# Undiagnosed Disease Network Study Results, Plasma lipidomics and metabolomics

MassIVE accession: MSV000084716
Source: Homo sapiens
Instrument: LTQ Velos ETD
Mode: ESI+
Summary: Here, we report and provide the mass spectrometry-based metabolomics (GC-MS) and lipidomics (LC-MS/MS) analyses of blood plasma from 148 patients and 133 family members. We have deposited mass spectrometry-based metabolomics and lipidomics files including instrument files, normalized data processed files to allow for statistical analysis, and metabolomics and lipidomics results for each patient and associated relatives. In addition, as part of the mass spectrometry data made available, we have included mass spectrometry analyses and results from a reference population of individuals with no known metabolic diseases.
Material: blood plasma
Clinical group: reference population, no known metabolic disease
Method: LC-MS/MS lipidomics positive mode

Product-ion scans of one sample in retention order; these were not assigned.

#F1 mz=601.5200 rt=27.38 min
strong (>30%): 319.309 263.274 265.300
medium (5-30%): 339.338 320.294 545.545 527.547 245.259 337.318 321.321

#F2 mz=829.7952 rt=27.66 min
strong (>30%): 570.546 523.471
medium (5-30%): 225.221 272.295 95.085
weak (<5%): 109.101

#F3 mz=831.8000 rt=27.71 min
strong (>30%): 572.568 571.594 525.505 524.509
medium (5-30%): 570.617 814.846 523.525 575.508 603.642
weak (<5%): 549.492

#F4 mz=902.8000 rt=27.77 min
strong (>30%): 602.651 603.583 885.850 604.552 884.888 601.659
medium (5-30%): 605.548 867.844

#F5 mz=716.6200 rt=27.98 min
strong (>30%): 370.351 371.331 699.593 369.371
medium (5-30%): 698.733

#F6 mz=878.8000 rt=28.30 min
strong (>30%): 579.579 578.602 605.605 604.640 577.627
medium (5-30%): 861.870 603.647 581.608 580.591 576.633

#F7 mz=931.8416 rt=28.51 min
strong (>30%): 931.833 914.847 913.872 602.526 634.605 601.528 632.580 631.598 633.612
medium (5-30%): 629.560

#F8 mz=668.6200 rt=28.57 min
strong (>30%): 370.359 371.365 369.390
medium (5-30%): 651.737 650.689 283.212 311.286

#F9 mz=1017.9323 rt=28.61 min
strong (>30%): 369.338 649.626
medium (5-30%): 647.607 493.496 565.510
weak (<5%): 729.696

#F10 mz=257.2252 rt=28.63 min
strong (>30%): 175.167 161.127 147.126 135.093 149.165
medium (5-30%): 121.118 187.232 215.174 163.211 229.200

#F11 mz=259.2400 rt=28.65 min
strong (>30%): 203.168 147.109 189.123 133.077 175.144 161.144 149.095
medium (5-30%): 163.150 177.142 231.238

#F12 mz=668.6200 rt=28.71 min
strong (>30%): 370.391 371.397 369.412
medium (5-30%): 311.353 651.748 650.746
weak (<5%): 610.691

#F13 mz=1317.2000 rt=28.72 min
strong (>30%): 1299.258 1300.151 1298.412 1257.150 1229.937 1228.605 1075.672
medium (5-30%): 1282.279 1287.079 963.500

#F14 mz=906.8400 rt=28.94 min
strong (>30%): 607.663 606.685 605.696 604.716 577.596 633.696
medium (5-30%): 889.976 603.712 608.703 609.685

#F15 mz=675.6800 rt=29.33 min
strong (>30%): 306.234 305.257 307.247

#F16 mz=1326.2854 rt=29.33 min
strong (>30%): 1313.230 1270.093 865.091 896.713 973.400 940.051 996.865 698.352 1309.658 1001.099

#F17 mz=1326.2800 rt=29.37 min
strong (>30%): 675.081 673.765 648.608 1296.294 1248.314 836.467 675.836 1242.615 1308.539 1267.039

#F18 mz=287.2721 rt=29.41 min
strong (>30%): 175.163 203.147 231.235 135.136 161.150 189.185 217.148 191.206
medium (5-30%): 205.213 147.137

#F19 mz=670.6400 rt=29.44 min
strong (>30%): 652.695 303.245 370.416 653.745 610.283
medium (5-30%): 311.318 612.429 312.347 283.303 369.392

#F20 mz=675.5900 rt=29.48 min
strong (>30%): 675.595 305.245 306.248
medium (5-30%): 370.354 307.251 369.351
weak (<5%): 371.357 161.132 147.117

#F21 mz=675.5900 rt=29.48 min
strong (>30%): 305.280 306.253
medium (5-30%): 307.262
weak (<5%): 370.377

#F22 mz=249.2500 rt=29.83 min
strong (>30%): 132.111
medium (5-30%): 118.152 231.166

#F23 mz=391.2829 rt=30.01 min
strong (>30%): 391.280 148.965 280.133 279.153
medium (5-30%): 149.965 374.276 113.087 262.139 375.148 114.087

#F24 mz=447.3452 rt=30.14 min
strong (>30%): 290.129 141.109 289.162 142.119
medium (5-30%): 85.119 308.177 99.105 430.354 431.211 307.255

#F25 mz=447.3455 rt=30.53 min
strong (>30%): 290.147 141.091 289.194 142.151 308.222 85.098
medium (5-30%): 431.242 430.378 307.192 86.058

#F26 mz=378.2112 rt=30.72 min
strong (>30%): 378.215 360.263
medium (5-30%): 361.159 318.101 115.096 99.079
weak (<5%): 343.153 157.131 292.939 320.142

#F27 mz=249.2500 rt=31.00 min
strong (>30%): 132.140 118.144
medium (5-30%): 231.153

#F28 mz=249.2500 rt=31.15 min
strong (>30%): 132.131
medium (5-30%): 118.107 231.128

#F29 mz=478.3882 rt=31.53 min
strong (>30%): 478.384 461.299 460.392
medium (5-30%): 419.311 443.309 418.255 421.265 393.077 420.381 435.224

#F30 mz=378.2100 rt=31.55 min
strong (>30%): 99.043 115.075 113.060 97.064 123.080 360.259 141.091 166.180 131.070 198.146

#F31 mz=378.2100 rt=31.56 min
strong (>30%): 360.284 361.192 318.264
medium (5-30%): 319.320 99.068 320.272 97.096 113.020 343.236 115.116

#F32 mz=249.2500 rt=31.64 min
strong (>30%): 132.091
medium (5-30%): 118.116 231.096

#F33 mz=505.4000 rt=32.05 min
strong (>30%): 487.331 445.142 488.266
medium (5-30%): 447.265 417.254 469.258 443.339 461.300 446.245 459.445

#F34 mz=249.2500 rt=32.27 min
strong (>30%): 132.164
medium (5-30%): 118.125 231.180

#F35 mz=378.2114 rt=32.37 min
strong (>30%): 360.314 361.209
medium (5-30%): 318.136 99.043 319.346 113.113 293.113 248.052 343.284 115.135

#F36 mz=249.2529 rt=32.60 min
strong (>30%): 132.136
medium (5-30%): 118.120 231.145

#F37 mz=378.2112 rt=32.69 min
strong (>30%): 360.240 361.241 318.279
medium (5-30%): 113.094 99.135 343.226 123.126 157.054 115.092 97.122

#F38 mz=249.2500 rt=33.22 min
strong (>30%): 132.146
medium (5-30%): 118.147 231.175

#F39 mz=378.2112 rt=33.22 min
strong (>30%): 360.260 99.043 115.075 360.176 123.080 97.064 252.948 155.108 269.766 142.174

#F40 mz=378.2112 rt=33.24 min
strong (>30%): 360.233 361.308 318.287
medium (5-30%): 319.321 99.070 248.023 359.432 343.286 290.321 342.099

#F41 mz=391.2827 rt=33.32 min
strong (>30%): 391.287 149.028 280.222 150.037
medium (5-30%): 279.228 375.241 374.301 113.088 167.006 262.156

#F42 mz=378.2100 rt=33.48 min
strong (>30%): 360.252 361.206 317.988
medium (5-30%): 99.021 320.225 248.234 115.108 319.248 343.156 157.123

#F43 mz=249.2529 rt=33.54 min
strong (>30%): 132.117
medium (5-30%): 118.147 231.133

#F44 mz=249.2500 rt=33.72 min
strong (>30%): 132.098
medium (5-30%): 118.061 231.103

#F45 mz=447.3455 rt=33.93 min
strong (>30%): 290.166 141.075 289.220 142.129 85.064 308.163 99.071
medium (5-30%): 430.378 431.191 307.144

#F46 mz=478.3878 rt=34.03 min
strong (>30%): 478.384 461.332 460.386
medium (5-30%): 419.263 421.232 443.249 393.162 420.302 418.272 391.366
